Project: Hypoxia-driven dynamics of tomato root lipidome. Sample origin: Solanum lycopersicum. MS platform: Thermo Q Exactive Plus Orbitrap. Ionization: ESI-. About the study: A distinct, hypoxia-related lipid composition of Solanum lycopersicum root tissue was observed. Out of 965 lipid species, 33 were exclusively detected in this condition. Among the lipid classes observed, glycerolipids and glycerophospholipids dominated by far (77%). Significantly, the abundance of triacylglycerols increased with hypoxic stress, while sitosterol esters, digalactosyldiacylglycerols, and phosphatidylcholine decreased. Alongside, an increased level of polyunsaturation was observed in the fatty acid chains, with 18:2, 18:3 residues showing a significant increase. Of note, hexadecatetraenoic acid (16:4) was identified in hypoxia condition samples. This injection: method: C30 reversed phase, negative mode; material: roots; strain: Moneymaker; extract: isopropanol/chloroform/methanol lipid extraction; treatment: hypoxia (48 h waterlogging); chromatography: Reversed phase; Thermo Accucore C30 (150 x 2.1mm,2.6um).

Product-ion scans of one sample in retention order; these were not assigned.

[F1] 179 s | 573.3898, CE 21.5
57.0422 6
224.0682 2
288.2923 29
513.3687 100

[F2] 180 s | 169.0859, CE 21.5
70.9745 50
86.9242 7
94.9236 8
105.0053 8
125.0959 100
134.8933 10
169.0859 37

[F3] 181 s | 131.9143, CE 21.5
99.9243 18
100.9320 5
115.9193 100

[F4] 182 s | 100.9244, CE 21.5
83.9295 1
100.9245 100

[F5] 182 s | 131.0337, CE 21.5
85.0642 14
87.0436 23
99.9242 100
113.9248 94

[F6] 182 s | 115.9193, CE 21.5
70.9313 2
70.9355 1
99.9243 10
115.9193 100

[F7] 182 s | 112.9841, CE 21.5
68.9942 100
70.6152 2
112.9841 11

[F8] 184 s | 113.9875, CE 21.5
68.9941 100
69.9976 77
97.9297 68
113.9879 19

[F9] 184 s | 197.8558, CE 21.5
57.9342 4
112.9837 7
144.9895 4
197.8557 100

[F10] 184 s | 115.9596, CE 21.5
69.1878 55
99.9242 100

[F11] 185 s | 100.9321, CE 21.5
83.9293 1
100.9320 100

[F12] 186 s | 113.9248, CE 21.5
68.9943 15
69.9975 13
97.9299 10
113.9248 100
